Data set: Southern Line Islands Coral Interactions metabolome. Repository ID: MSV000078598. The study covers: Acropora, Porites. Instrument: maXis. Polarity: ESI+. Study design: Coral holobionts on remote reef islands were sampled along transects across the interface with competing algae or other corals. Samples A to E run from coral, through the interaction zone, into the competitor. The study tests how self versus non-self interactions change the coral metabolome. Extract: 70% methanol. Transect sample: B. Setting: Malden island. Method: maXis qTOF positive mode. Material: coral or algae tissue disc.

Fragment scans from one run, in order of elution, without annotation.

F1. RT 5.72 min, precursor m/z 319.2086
123.1053  20
152.0500  26
187.0332  21
205.1731  22
209.1941  100
210.1967  20
235.0327  25
243.1422  23
268.2765  28
277.1281  24
297.2012  20
299.0433  20
301.2848  24
317.3446  20

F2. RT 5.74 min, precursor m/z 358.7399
119.0405  25
133.1291  25
156.0656  33
159.0296  25
189.0804  19
227.0738  24
228.1059  34
261.0806  29
275.1827  100
277.1941  55
293.1160  63
311.1330  35
313.2171  22
356.7310  34

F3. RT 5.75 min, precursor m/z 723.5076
111.0820  29
196.9920  22
208.2419  23
253.1502  23
309.1821  25
328.1758  23
358.2439  28
407.3942  30
425.3083  25
485.2928  23
514.6191  25
564.8671  27
569.3369  22
723.5079  100

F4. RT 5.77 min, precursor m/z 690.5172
119.1078  25
147.1470  24
149.1214  24
155.0368  23
173.1684  24
215.2335  35
311.1206  23
348.7274  25
349.7243  23
356.2233  100
356.7273  36
380.9834  25
450.4211  31
675.9807  25

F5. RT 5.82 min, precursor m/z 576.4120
148.0926  38
159.1532  35
184.1102  39
243.1639  43
251.1936  51
283.0764  100
298.2452  43
373.1682  45
395.3673  41
411.2642  46
464.2249  36
466.0236  52
561.4802  44
573.3690  38

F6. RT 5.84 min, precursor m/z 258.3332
107.1051  54
109.1218  52
118.9418  52
128.0970  59
129.0159  53
130.1103  52
133.1154  100
135.1138  55
160.1516  93
168.9857  48
179.9665  52
194.1972  60
200.9734  51
235.9932  49

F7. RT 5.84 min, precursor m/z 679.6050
159.1507  15
163.0932  11
164.1869  12
243.2612  22
261.2764  23
262.2775  12
293.0159  11
297.2835  10
335.3189  16
353.3442  13
387.3268  10
437.2835  14
533.3768  11
679.6059  100

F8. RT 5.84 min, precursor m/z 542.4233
109.0523  34
126.1338  34
171.0256  36
199.0901  37
239.1179  45
264.3221  100
265.3225  43
275.1732  39
278.2371  36
278.2625  55
281.3289  38
306.2561  38
367.2092  41
368.1405  36

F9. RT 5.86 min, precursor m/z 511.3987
104.1276  76
131.1130  60
132.1252  78
133.1280  74
134.1308  56
145.1309  64
147.1454  54
159.1501  68
175.1832  58
215.2260  71
239.2277  65
257.2463  72
275.1807  100
349.3143  55

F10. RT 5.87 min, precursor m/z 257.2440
95.1058  79
105.0897  79
115.0887  100
123.1097  89
133.0923  100
141.1017  88
150.9769  79
157.1310  79
159.1456  89
173.1615  79
187.0091  75
196.1520  75
234.9930  98
240.1810  82

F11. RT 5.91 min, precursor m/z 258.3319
84.9638  52
91.0750  51
98.9940  100
104.0740  57
107.1257  72
109.0190  62
118.9449  76
127.0699  57
133.1161  70
138.0939  55
145.0827  57
145.1306  51
234.9966  52
255.0115  55

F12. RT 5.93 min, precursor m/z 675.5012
147.1472  92
159.1542  46
161.1663  86
163.0935  82
165.1626  47
175.1818  65
241.2440  96
243.2612  48
259.2571  100
260.2666  49
261.2738  87
351.3279  59
352.3382  43
353.3406  54

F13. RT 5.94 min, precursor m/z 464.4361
104.1259  34
119.1078  42
135.1092  26
144.1297  23
153.0851  33
157.0821  38
185.1298  23
243.2632  31
279.7586  25
386.3794  24
446.4223  26
461.3799  32
462.3954  26
464.4424  100

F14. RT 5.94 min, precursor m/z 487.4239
105.1318  18
132.1273  17
185.1623  18
199.1462  18
223.2734  17
230.1756  22
241.1660  18
265.0942  16
283.0408  16
292.0082  19
341.2521  18
351.2484  17
445.3745  18
487.4259  100

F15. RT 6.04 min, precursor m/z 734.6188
259.7899  4
333.1743  5
349.2777  4
376.2621  3
414.8848  4
437.2862  100
438.2910  21
438.3507  4
439.2970  5
479.7225  4
507.1597  4
530.0676  4
623.1910  4
639.2484  4

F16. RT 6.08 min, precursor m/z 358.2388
145.1330  38
156.0690  100
196.1478  37
200.0872  35
201.0496  32
203.0685  26
205.1610  29
228.1046  30
237.1090  36
277.1926  87
293.1151  62
295.1784  28
318.2428  30
358.2434  58

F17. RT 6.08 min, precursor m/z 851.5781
193.1196  6
262.3048  6
263.2469  9
339.2437  6
368.2206  7
437.2852  100
437.3386  17
437.3832  6
438.2859  21
535.0836  6
556.4401  6
575.0981  6
589.2029  8
636.7948  10

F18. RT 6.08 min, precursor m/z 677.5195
121.1249  18
135.1138  15
145.0770  24
163.0940  16
163.1822  24
177.1991  43
233.2739  15
243.2635  54
261.2758  100
279.2921  17
335.3251  17
353.3493  24
437.2831  20
438.2965  16

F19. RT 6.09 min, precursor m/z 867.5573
145.1019  9
304.3363  8
423.0617  11
431.0125  10
451.4439  10
453.2647  100
454.2694  16
454.2871  14
455.2689  9
534.3886  8
555.3936  9
613.4555  10
613.9185  9
742.5209  10

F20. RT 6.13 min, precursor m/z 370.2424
161.1683  28
208.1481  38
228.1019  93
237.1135  31
268.3199  100
280.0616  27
280.1882  29
289.1993  78
289.6936  27
292.1987  28
293.1161  40
311.1250  30
325.1776  30
341.2557  27

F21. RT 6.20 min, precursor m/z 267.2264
95.1019  14
99.0045  100
105.1019  16
119.1208  14
121.1235  15
135.0652  19
142.9567  15
143.0850  18
149.0898  15
170.1287  18
177.0836  16
193.0975  16
211.0229  15
229.1078  18

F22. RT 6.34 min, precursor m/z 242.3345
102.0895  42
112.9929  65
123.1119  50
124.1077  42
153.1058  46
160.1566  53
173.0777  49
182.0391  45
182.1304  46
183.1257  41
198.0578  48
201.1314  100
211.1588  41
227.1506  46

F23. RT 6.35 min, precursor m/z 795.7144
237.1429  22
311.2048  22
339.2327  23
367.3350  23
404.3745  30
427.3096  24
500.2266  23
562.5067  24
573.2618  26
651.4241  27
675.3028  26
708.7385  24
793.6202  25
795.7155  100

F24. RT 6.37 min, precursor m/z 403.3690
109.1243  72
119.1104  67
129.0956  70
131.1099  76
147.1084  65
159.1494  100
163.1784  72
185.1745  53
244.0804  47
283.2618  54
293.2929  59
294.2984  55
335.2277  64
401.3821  49

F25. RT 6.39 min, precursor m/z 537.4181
104.1268  10
145.1354  10
247.9140  8
261.2131  8
277.1943  9
277.7049  8
295.2347  8
335.2242  12
362.3545  8
378.4196  8
407.2896  8
535.0882  9
535.4080  23
537.4155  100

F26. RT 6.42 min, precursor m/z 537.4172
101.0804  7
104.1295  7
132.1296  19
147.0480  6
162.1173  7
187.1884  6
205.1570  6
259.1286  7
292.1851  6
296.7449  6
320.9645  7
423.0842  7
535.4005  19
537.4138  100

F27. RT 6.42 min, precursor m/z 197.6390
117.9700  38
121.0753  45
129.0883  44
138.1004  38
146.0938  41
147.1029  86
148.0902  43
156.1141  39
156.9975  83
159.1034  38
165.1175  65
167.9704  44
175.0088  100
177.1180  38

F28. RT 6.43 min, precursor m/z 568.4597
104.1277  27
125.0274  7
151.1285  7
184.1114  100
185.1098  15
205.2055  7
220.9802  7
273.1989  7
289.2142  11
302.2107  8
385.3510  9
394.2480  7
506.4024  6
568.4655  9

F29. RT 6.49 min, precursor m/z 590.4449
104.1280  38
251.1715  24
294.9407  27
325.2184  26
375.3206  25
396.8449  32
422.3087  24
458.8710  24
497.2670  25
531.3576  100
532.3646  61
551.2031  27
587.4434  90
588.4506  43

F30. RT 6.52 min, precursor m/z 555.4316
99.0029  5
155.0798  3
177.0628  7
233.1414  20
234.1461  7
239.2868  9
251.1570  4
275.1005  4
289.2141  100
290.2165  17
291.2522  5
307.2271  13
308.2339  4
553.4334  4

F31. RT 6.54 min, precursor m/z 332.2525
117.0961  55
120.9916  54
136.9660  47
137.0596  52
143.0972  45
164.0390  46
177.0667  100
194.9440  40
203.0612  39
207.1031  40
233.1406  67
247.1405  53
261.1327  40
277.2009  39

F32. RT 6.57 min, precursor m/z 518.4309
100.8683  17
104.1282  42
105.1306  26
147.0125  39
175.1816  16
236.1990  23
245.2791  19
313.3406  50
314.3411  21
333.6977  16
358.9298  17
405.2996  17
459.3461  100
518.4272  27

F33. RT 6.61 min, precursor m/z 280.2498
111.1072  8
114.0554  8
136.9583  30
150.1278  8
152.1385  35
154.9738  24
174.9788  11
176.0071  8
194.1204  13
195.1283  27
196.1392  12
224.1736  100
225.1890  8
280.2493  19

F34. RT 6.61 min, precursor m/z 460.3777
120.9909  37
177.0300  69
210.0814  37
230.1830  51
236.1936  66
240.1779  34
248.1773  40
286.2598  72
339.3572  46
342.3422  49
417.3285  100
418.3245  32
419.3433  85
420.3476  45

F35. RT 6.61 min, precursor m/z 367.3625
107.1112  74
113.1241  41
121.1256  87
123.1056  45
126.0958  49
127.0654  68
131.1099  43
179.1760  100
267.2082  40
276.1514  45
289.3082  44
293.2612  44
303.3490  54
349.3441  57

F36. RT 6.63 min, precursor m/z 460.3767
174.1175  28
177.0370  22
286.2615  53
287.2565  47
313.2623  21
342.3378  57
343.3383  26
401.3359  32
417.3224  100
418.3192  29
419.3406  79
419.4339  21
420.3476  26
458.4350  22

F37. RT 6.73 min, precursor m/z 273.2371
104.1275  100
105.1355  26
123.0434  26
150.0785  23
151.1457  24
157.1231  27
159.0879  43
169.0116  24
175.0194  23
176.0283  23
196.1369  26
196.1826  32
214.9474  26
239.0641  36

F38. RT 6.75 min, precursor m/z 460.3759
104.1281  27
123.1074  26
133.0877  26
177.0322  100
230.1911  69
269.7194  32
286.2627  72
342.1903  28
342.3329  34
366.1952  31
405.3210  28
417.3250  92
418.3218  35
458.4520  28

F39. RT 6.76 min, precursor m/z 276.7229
104.1310  36
119.1078  36
135.0467  34
148.9999  37
167.0095  42
195.0013  55
213.0178  35
223.0416  77
224.1344  39
240.0853  36
241.0583  60
254.0871  100
272.1049  53
273.0607  37

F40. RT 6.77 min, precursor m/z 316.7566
92.1055  30
127.1036  34
167.0801  32
169.0167  36
177.0941  39
184.1138  35
259.7129  32
260.7115  100
261.7151  44
269.7198  32
270.2198  32
296.1147  31
297.6783  32
315.2539  36

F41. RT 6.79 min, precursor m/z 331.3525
62.8937  28
103.9704  29
104.1284  100
105.0917  27
112.0364  29
121.1234  30
184.1115  89
192.9930  63
211.0114  38
229.0273  31
244.0835  35
246.9892  25
255.0475  27
258.0955  25

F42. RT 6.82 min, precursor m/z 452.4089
111.1396  38
121.1256  38
144.1348  50
175.1816  69
191.0258  40
202.1263  37
219.0140  45
277.2274  38
281.2053  40
285.0636  38
298.3699  100
347.0456  38
449.3776  59
450.3872  41

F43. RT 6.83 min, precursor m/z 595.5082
104.1247  8
133.1221  6
148.1144  6
171.1532  6
175.1499  6
184.1108  8
323.7233  6
330.1981  6
350.7002  6
395.8423  6
404.2984  6
452.8702  6
509.3805  6
595.5083  100

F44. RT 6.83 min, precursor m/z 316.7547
104.1297  28
104.1373  35
135.1462  25
184.1102  44
192.9967  39
213.1651  27
233.1900  27
247.1092  28
251.9797  27
260.7103  100
269.7185  38
278.7340  30
280.7048  27
296.2685  26

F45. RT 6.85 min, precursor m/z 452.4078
98.1159  66
129.0815  45
136.0408  45
155.0433  100
173.0578  42
200.0967  41
260.7099  44
269.7227  43
271.1498  48
298.3677  60
299.3694  64
378.3585  52
393.3119  41
450.3829  88

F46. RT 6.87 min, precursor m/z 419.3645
147.0105  30
155.1004  9
221.0917  10
246.9966  9
257.1051  9
260.7114  9
293.2011  17
304.2216  11
318.3772  9
321.2083  14
328.9189  10
363.3251  9
389.3366  9
419.3671  100

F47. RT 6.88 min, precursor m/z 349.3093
95.0786  21
121.1281  33
123.1030  34
131.1110  24
145.0946  22
145.1306  22
147.1470  26
167.2128  27
173.1327  22
175.1895  24
179.1796  100
207.1003  22
230.0064  22
271.1400  24

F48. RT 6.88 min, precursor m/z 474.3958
123.1008  34
146.1178  34
177.0291  100
177.0544  37
231.0854  34
236.2025  48
286.2714  41
352.2226  32
356.3588  34
395.2287  39
397.2772  40
431.3421  85
432.3456  43
432.3731  32

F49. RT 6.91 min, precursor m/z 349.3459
69.9977  31
93.0766  29
109.1208  29
112.0596  31
123.1052  57
130.0694  30
179.1799  100
189.0831  34
195.0996  31
208.9750  32
212.1115  30
219.1790  29
235.1791  28
330.2451  31

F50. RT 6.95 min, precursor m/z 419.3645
102.1357  7
104.1320  9
133.1188  9
142.1084  9
166.0950  11
171.0933  7
199.1349  7
205.1709  7
215.0758  8
282.2744  7
282.9470  7
357.3176  7
376.2891  7
419.3662  100

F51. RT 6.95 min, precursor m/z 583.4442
99.0019  46
104.1283  75
155.0399  100
197.1848  47
235.2096  50
287.0464  51
288.7182  49
293.2397  53
293.7216  52
335.6640  46
341.3764  48
352.2488  47
384.0627  46
446.9174  47

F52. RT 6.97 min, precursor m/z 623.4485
203.0924  32
215.0384  20
219.0552  16
265.0653  46
283.0788  100
305.2397  17
335.3359  18
341.3727  42
443.3490  82
444.3520  40
462.3654  18
576.1964  16
621.5273  50
623.4498  68

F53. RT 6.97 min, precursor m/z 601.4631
99.0039  9
150.8082  6
155.0402  19
179.1742  5
233.2356  6
267.3234  8
293.2339  5
333.3072  5
337.1718  5
341.3765  100
342.3786  20
376.3625  5
389.4254  5
529.3940  6

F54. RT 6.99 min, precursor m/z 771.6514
165.1242  24
279.2394  21
295.0022  17
320.3264  21
364.2704  20
373.3104  23
375.3331  18
376.3288  18
420.2781  18
496.3610  20
497.4747  18
546.4468  19
625.9019  18
771.6479  100

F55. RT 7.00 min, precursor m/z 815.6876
268.2308  16
366.3057  18
367.2930  16
371.9003  15
376.3045  17
392.4163  17
407.2856  14
433.3587  15
444.3626  16
460.3987  19
493.3324  14
600.3775  14
666.2246  15
815.6881  100

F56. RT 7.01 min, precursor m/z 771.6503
117.1176  12
365.2774  12
375.3270  22
388.3498  11
396.2899  11
401.2146  12
460.3560  15
519.3302  11
583.7702  11
607.2985  13
608.6401  11
617.3265  12
645.2914  14
771.6526  100

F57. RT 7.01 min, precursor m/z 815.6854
104.1267  17
161.1380  17
175.1684  18
247.1812  16
302.2390  19
330.2415  18
421.2964  18
445.3786  18
460.1638  17
516.4538  15
673.4213  21
697.2020  15
813.6738  24
815.6879  100

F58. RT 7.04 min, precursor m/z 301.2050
103.9643  43
104.0841  42
127.0809  46
136.0687  50
136.9604  100
151.0845  56
163.1174  43
167.0738  46
193.0053  57
216.0636  47
224.1039  48
226.1018  46
248.7170  46
251.1873  43

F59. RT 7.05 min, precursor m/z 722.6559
133.1149  100
177.1498  28
193.1638  25
247.2547  38
250.2442  29
291.2920  30
293.2680  26
317.2630  33
319.2408  26
336.2003  29
341.3838  28
373.3219  28
398.3253  41
448.3660  33

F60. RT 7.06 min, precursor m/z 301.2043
118.0522  23
118.9474  24
123.1074  23
131.1143  23
133.1520  26
136.9595  100
166.1001  24
180.9959  22
181.1352  21
190.9983  21
192.9979  34
207.0916  22
224.1035  22
255.9925  22

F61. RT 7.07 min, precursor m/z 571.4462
85.1107  22
133.1152  28
258.1626  25
277.2373  20
291.2930  37
292.2909  40
293.1919  21
293.2353  67
293.3029  25
294.2333  40
301.2030  100
302.2048  53
303.2141  20
459.3828  21

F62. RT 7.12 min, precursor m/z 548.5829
71.0457  28
104.1279  51
133.1116  65
221.1874  23
247.2582  33
274.1934  24
277.2506  24
291.2866  45
341.3772  47
342.3818  35
461.3797  26
487.3829  100
488.3803  40
546.4578  29

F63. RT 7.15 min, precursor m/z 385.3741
125.1231  21
137.0922  20
158.1252  20
166.1540  40
171.1453  20
173.1720  20
176.1427  30
196.0600  21
209.1649  20
216.1630  25
276.1824  20
299.2188  20
359.3132  20
385.3713  100

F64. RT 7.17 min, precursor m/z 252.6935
112.0659  17
118.9436  62
119.9565  16
136.9597  100
146.1130  14
151.0992  15
154.9752  41
157.0134  16
172.9867  24
175.1473  16
177.1021  15
179.1849  16
199.0114  16
211.0200  15

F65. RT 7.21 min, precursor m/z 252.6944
95.1019  17
115.0759  15
118.9458  53
133.0917  16
136.9605  100
154.9755  31
159.0702  21
161.0950  18
174.9825  39
175.1499  18
181.1164  19
190.9928  15
195.0107  27
213.0301  25

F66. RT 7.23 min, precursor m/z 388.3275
121.1251  53
130.0989  54
136.9615  58
148.1442  50
149.1332  48
154.9721  59
176.1425  100
193.1002  50
223.1068  49
276.1825  51
277.2141  50
309.1575  59
345.2827  58
386.3823  51

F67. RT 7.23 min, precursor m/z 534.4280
98.0457  12
190.0287  17
208.0456  11
241.0432  15
367.3978  15
429.3706  21
430.8058  11
447.3783  100
448.3746  17
449.3774  12
463.3658  11
507.3255  13
531.4994  31
534.4310  23

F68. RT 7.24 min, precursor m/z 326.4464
95.0708  47
107.1050  36
118.9427  41
119.1110  100
133.1107  41
136.9617  36
149.1311  35
185.8889  40
225.9282  37
228.9842  36
232.1456  36
248.9587  36
250.8719  49
279.1629  38

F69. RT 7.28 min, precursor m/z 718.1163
310.8256  10
378.7332  10
388.3334  10
388.3655  11
389.3350  11
399.3319  13
403.3619  10
466.4255  100
467.4335  27
488.4158  48
489.4191  11
492.8461  11
645.5240  11
716.5034  10

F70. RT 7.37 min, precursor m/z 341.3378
92.0960  13
96.8530  12
104.1267  11
119.1121  14
134.0977  11
137.1279  15
158.0701  14
184.1074  12
185.1701  12
213.0372  12
234.1119  14
252.0903  14
257.0157  13
341.3370  100

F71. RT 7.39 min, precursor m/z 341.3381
109.1250  27
113.0142  27
137.1225  47
149.0363  31
155.1458  34
158.0676  28
184.1074  35
192.9962  41
199.1911  28
211.0981  28
239.0717  27
280.9916  32
283.7477  39
341.3381  100

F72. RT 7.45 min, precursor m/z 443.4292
149.1578  8
167.1793  10
191.2239  11
203.1308  9
222.1624  9
274.7209  9
283.7276  8
287.0295  11
296.6900  12
300.6907  9
347.0715  11
387.3580  10
429.3871  10
443.4271  100

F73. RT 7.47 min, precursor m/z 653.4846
157.1306  20
190.1684  21
271.2055  25
371.9539  20
474.3403  22
517.0826  22
550.3035  21
561.3809  21
575.4313  31
576.4341  24
593.4447  27
609.3235  36
635.4634  49
653.4850  100

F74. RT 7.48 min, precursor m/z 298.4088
106.0857  36
118.9441  53
122.0606  35
136.9613  100
154.9723  33
176.9987  39
185.0864  34
189.1268  40
208.1442  33
213.0111  32
221.1222  43
226.9826  32
251.1143  32
262.3047  31

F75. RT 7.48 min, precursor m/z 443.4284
113.0204  7
124.1099  7
157.1156  7
161.1380  10
161.1683  7
227.1715  8
261.3031  7
269.6997  9
283.7421  9
302.0625  9
337.1864  8
385.1321  8
387.3815  8
443.4275  100

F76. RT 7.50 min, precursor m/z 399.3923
93.0881  25
119.1099  15
120.9898  13
184.1074  15
231.1549  15
241.2092  18
245.0016  16
277.2041  24
295.3441  14
320.2516  15
325.1430  15
340.2011  14
341.2446  20
399.3916  100

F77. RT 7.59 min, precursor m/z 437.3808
54.0333  31
107.1050  30
125.0185  33
131.0336  33
161.1759  31
163.0945  39
313.1389  30
337.3033  30
352.2582  35
373.1180  30
403.3701  100
404.3661  52
435.3654  58
435.3936  53

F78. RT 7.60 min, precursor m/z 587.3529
145.0970  9
270.1248  11
290.7374  11
311.1942  11
325.4014  10
331.3456  10
401.3899  10
403.3566  12
425.3450  13
478.4109  10
527.3233  14
529.3206  10
572.4993  11
587.3527  100

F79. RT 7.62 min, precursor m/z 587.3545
126.0868  30
182.1158  28
255.2636  29
290.7509  28
292.9919  29
313.2622  28
404.7587  30
416.3252  30
439.7799  32
490.0485  35
514.4156  29
584.5109  29
585.0212  29
587.3547  100

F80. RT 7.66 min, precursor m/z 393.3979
109.1238  43
121.1300  47
137.1318  38
139.1014  40
149.0504  73
151.1040  43
181.1582  41
236.2211  41
262.2325  100
276.2493  71
277.2493  37
303.2295  38
305.2953  45
345.2790  40

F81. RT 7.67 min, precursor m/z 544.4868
104.1301  38
113.0140  13
115.1015  19
116.1395  15
137.1295  15
177.0305  16
249.2143  16
262.2885  18
308.2342  16
317.2464  14
368.4000  14
405.3917  14
474.3142  14
485.4018  100

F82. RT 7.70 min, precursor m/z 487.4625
99.0039  19
167.1046  25
185.1135  25
277.1861  22
298.7403  24
329.3052  18
341.2495  18
349.2478  21
372.3725  19
377.4289  19
378.2994  19
384.2576  20
420.0169  25
487.4631  100

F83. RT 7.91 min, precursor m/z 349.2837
107.1112  97
133.0601  68
135.0999  100
149.1432  72
163.1478  78
175.0603  74
209.2339  69
229.1528  74
244.2731  75
251.1746  75
322.3709  85
347.2736  97
347.2953  78
347.4238  69

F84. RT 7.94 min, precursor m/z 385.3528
64.9176  20
121.1269  37
133.1313  22
159.0828  20
159.1505  21
161.1657  21
167.0747  21
195.1468  25
227.2405  22
287.1813  22
314.2529  22
343.2659  100
344.2663  30
371.3514  24

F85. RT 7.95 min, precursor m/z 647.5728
251.1872  6
327.2830  13
338.1995  5
341.2813  5
343.2672  100
344.2705  21
345.2677  7
347.2680  5
361.2819  31
362.2836  7
404.2943  5
644.4888  5
645.4328  6
645.5120  5

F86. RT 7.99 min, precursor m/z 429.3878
108.0754  75
126.1270  98
173.1274  71
187.1910  74
209.1936  72
211.1559  71
220.1199  77
257.7246  72
259.1838  77
276.7337  82
301.2052  85
313.1847  75
427.3629  75
427.4171  100

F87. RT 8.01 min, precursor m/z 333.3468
93.0881  14
106.0960  13
107.1050  13
131.1114  13
145.0442  14
150.1025  14
151.1065  15
155.0700  15
184.7832  15
194.9106  13
224.1745  100
237.1578  13
277.1743  13
331.2721  13

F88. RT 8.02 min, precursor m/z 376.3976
60.0828  18
74.0206  22
99.0058  100
112.1038  18
115.1015  22
121.1250  32
128.0861  21
155.0421  50
168.9934  27
185.1730  18
205.2054  21
289.2798  22
291.2942  19
374.3861  24

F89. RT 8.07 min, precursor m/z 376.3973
99.0049  100
121.1256  25
135.0651  17
150.9759  21
155.0424  79
159.0802  20
177.0835  18
205.1569  18
209.1332  18
223.1556  19
234.1149  21
237.1182  18
349.3073  18
376.4024  38

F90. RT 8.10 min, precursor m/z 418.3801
153.0870  100
171.0999  34
173.1274  17
177.0014  16
208.1757  15
228.0874  18
231.1942  15
249.1597  24
274.7274  16
306.2244  18
307.1901  16
309.1942  33
359.3786  17
361.3183  15

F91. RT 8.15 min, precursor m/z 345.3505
48.0311  42
105.0896  88
109.1229  43
119.1095  57
123.1074  49
161.1657  57
170.1482  48
219.2302  41
223.0770  46
235.1393  44
289.2195  51
293.2695  68
297.2250  51
317.2153  100
